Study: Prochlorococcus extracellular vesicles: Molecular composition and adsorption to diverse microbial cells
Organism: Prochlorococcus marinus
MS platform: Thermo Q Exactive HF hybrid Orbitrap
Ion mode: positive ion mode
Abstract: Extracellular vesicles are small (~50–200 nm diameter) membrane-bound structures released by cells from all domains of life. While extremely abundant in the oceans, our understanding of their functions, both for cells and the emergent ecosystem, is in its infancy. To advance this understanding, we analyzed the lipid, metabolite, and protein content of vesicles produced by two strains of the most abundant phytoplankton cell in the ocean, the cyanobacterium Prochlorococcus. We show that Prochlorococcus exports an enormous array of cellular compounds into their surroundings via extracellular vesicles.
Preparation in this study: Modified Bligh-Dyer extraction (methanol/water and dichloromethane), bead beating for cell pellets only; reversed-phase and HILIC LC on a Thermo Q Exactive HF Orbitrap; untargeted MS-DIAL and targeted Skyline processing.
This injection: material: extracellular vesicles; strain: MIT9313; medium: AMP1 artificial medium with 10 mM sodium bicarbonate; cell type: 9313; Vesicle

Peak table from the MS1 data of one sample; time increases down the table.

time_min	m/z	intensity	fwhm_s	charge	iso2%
18.89	242.222	4.0e4	15	-	-
18.89	440.912	3.6e4	9	-	-
18.91	86.084	3.9e4	16	-	-
18.94	384.927	5.7e4	174	-	-
18.94	83.015	4.3e4	96	-	-
18.96	384.953	3.5e5	346	-	-
18.96	356.941	1.2e5	310	-	-
18.97	362.945	1.5e5	221	-	-
18.97	188.093	4.5e4	158	-	-
18.99	143.120	4.0e4	39	-	-
18.99	122.097	3.9e4	8	-	-
19.00	584.841	4.3e4	33	-	-
19.00	167.154	4.0e4	28	-	-
19.00	146.118	3.7e4	29	-	-
19.04	385.955	1.1e5	325	-	-
19.04	349.978	1.0e5	249	-	-
19.04	271.008	4.9e4	137	-	-
19.04	388.957	4.1e4	12	-	-
19.05	447.949	6.3e4	203	-	-
19.05	181.041	4.1e4	83	-	-
19.05	428.917	4.1e4	8	-	-
19.07	238.988	3.6e4	4	-	-
19.08	402.927	4.0e4	79	-	-
19.08	156.113	3.8e4	30	-	-
19.08	132.077	3.5e4	8	-	-
19.10	160.133	4.3e4	74	-	-
19.10	542.875	4.0e4	20	-	-
19.12	202.180	4.3e4	103	-	-
19.13	388.254	1.1e5	6	-	-
19.13	344.228	1.0e5	11	-	-
19.15	222.057	4.0e4	12	-	-
19.15	245.201	3.6e4	7	-	-
19.16	360.912	1.1e5	212	-	-
19.16	141.014	4.5e4	55	-	-
19.18	242.000	4.1e4	9	-	-
19.19	505.901	4.0e4	26	-	-
19.21	212.164	4.0e4	28	-	-
19.23	126.055	3.7e4	10	-	-
19.24	128.093	7.7e4	119	-	-
19.24	187.098	7.0e4	168	-	-
